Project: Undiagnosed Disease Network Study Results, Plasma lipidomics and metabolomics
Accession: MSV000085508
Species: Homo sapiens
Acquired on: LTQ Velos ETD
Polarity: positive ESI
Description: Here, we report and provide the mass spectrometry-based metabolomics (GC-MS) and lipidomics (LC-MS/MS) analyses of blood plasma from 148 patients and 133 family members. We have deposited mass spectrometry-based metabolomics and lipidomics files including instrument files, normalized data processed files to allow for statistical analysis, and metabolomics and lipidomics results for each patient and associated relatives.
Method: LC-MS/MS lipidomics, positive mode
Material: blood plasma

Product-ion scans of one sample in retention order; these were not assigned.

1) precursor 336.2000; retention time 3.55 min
99.0439;41,
101.0605;39,
115.0762;49,
123.0810;54,
131.0705;61,
138.0928;46,
164.1073;56,
248.2077;41,
318.1503;47,
318.2098;100

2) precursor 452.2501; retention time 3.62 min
97.0486;34,
98.9997;57,
113.0146;61,
123.0354;30,
156.9224;25,
392.2592;27,
396.1321;44,
433.2694;50,
434.2856;100,
435.2283;46

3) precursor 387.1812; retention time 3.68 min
105.0410;100,
118.9801;7,
126.9700;16,
232.9854;6,
263.0954;13,
265.1683;7,
281.0747;46,
341.2146;6,
369.1439;17,
370.1868;5

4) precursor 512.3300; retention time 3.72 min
104.1071;42,
184.0739;100,
258.1110;2,
494.3258;14,
512.3357;71

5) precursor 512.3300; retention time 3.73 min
184.0768;26,
494.3751;100,
495.3437;13,
512.3301;3

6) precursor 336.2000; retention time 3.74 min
97.0647;100,
114.0430;38,
123.0802;52,
134.0549;39,
209.8226;41,
276.1318;46,
292.1512;41,
318.1638;55,
318.2097;92,
318.2450;95

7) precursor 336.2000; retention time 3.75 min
101.1322;10,
123.1613;11,
215.2603;15,
222.2137;9,
276.3361;9,
290.2171;9,
300.1259;11,
301.1648;21,
318.2338;100,
319.2368;63

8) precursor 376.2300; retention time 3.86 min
97.0570;13,
99.0463;36,
113.1034;9,
157.0354;54,
299.0838;8,
316.2344;8,
341.1110;44,
358.2820;26,
359.1519;100,
376.2348;37

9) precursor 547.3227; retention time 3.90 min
417.2387;27,
499.0196;100,
499.8112;10,
512.2698;6,
528.7294;9,
529.3937;40,
530.3044;26,
538.1854;46,
538.9154;8,
541.0350;71

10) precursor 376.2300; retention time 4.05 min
97.1033;9,
99.0225;31,
113.0896;8,
132.1296;77,
133.1078;25,
157.0529;43,
299.1745;9,
341.1865;38,
358.3143;19,
359.2021;100

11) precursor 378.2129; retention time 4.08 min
97.1218;51,
99.0599;100,
111.0656;47,
113.0328;52,
115.0258;62,
157.0129;70,
248.1820;55,
360.2649;81,
361.1591;93,
378.2076;50

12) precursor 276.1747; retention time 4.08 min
113.1325;3,
117.0080;7,
191.0776;37,
216.1789;5,
218.2154;7,
231.1147;32,
233.1892;30,
241.1010;40,
244.0734;7,
259.1132;100

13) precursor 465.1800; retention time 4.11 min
331.1530;4,
377.1578;4,
387.2034;61,
409.1165;90,
409.7747;2,
433.1394;100,
433.7636;3,
447.2669;5

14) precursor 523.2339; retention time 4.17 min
279.2690;13,
335.1317;13,
351.2107;13,
393.3206;21,
409.2448;15,
435.3177;14,
463.3003;32,
465.1869;100,
487.3321;18,
505.4806;72

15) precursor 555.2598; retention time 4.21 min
425.2457;14,
465.3090;6,
467.3296;9,
492.9522;9,
495.3049;7,
497.2121;100,
513.4327;19,
537.4124;20,
546.1390;8,
546.9500;11

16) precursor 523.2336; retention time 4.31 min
123.1092;8,
279.0146;9,
291.2593;8,
337.2550;8,
393.3294;19,
463.3099;24,
465.2048;100,
504.7547;24,
505.4215;34,
514.6151;9

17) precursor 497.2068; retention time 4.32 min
197.0504;13,
401.2379;45,
419.2354;100,
419.9506;3,
439.2094;4,
440.1683;14,
441.1505;8,
447.1731;23,
465.1779;58,
479.2079;29

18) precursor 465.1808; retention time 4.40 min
331.1919;4,
377.1255;3,
387.2188;62,
408.3346;3,
409.1639;74,
433.1747;100

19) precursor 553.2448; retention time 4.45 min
309.1273;4,
423.1678;5,
465.2298;8,
466.2700;4,
493.3428;4,
495.1925;100,
534.4012;4,
535.3370;12,
543.8952;12,
544.8163;10

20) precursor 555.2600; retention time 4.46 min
425.2908;8,
465.2517;6,
492.6750;9,
495.2533;11,
496.3329;15,
497.2148;100,
502.9329;8,
513.3032;21,
537.3575;16,
546.9532;9

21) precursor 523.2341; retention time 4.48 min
251.1880;5,
279.2360;4,
295.2650;5,
353.3882;4,
385.4379;4,
447.4439;5,
463.2498;11,
465.2234;100,
504.7113;10,
505.4725;12

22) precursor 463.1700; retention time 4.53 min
275.0089;12,
351.0404;18,
407.1030;100,
463.1651;35

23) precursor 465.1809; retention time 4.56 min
331.1372;4,
377.0366;3,
387.1953;61,
409.0812;40,
433.1661;100

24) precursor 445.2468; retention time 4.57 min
314.9733;26,
333.0757;60,
399.3564;22,
401.3409;14,
409.3197;27,
426.3439;14,
427.3622;100,
428.2697;65,
429.1489;41,
436.7817;32

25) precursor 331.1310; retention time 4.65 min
83.0616;9,
175.0226;73,
181.0009;6,
227.0339;10,
231.0694;44,
252.9968;2,
275.0396;100,
313.1284;10,
314.2319;3

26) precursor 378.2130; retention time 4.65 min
97.0457;28,
99.0507;47,
113.0661;21,
115.0539;29,
123.0937;25,
157.0443;29,
248.2319;27,
360.2742;62,
361.2126;100,
378.2140;29

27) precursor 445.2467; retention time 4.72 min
221.0204;20,
315.2147;34,
333.1033;100,
345.3776;14,
399.2948;29,
409.1843;22,
426.3995;15,
428.3818;64,
429.1236;28,
436.7089;20

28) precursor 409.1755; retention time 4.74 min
122.9737;11,
223.1306;15,
279.2007;9,
321.1885;13,
349.2636;30,
351.1898;12,
373.3141;14,
390.3218;23,
391.2221;100,
392.1446;11

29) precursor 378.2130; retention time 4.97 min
97.1279;50,
99.0458;68,
101.1180;38,
113.1122;57,
115.0222;56,
141.0089;54,
157.1149;53,
248.1882;47,
360.2058;90,
361.1668;100

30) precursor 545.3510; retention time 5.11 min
97.0648;60,
123.0419;84,
123.0806;45,
133.0861;100,
171.0486;42,
181.0849;67,
195.1003;59,
209.0789;47,
253.1037;37,
503.1563;61
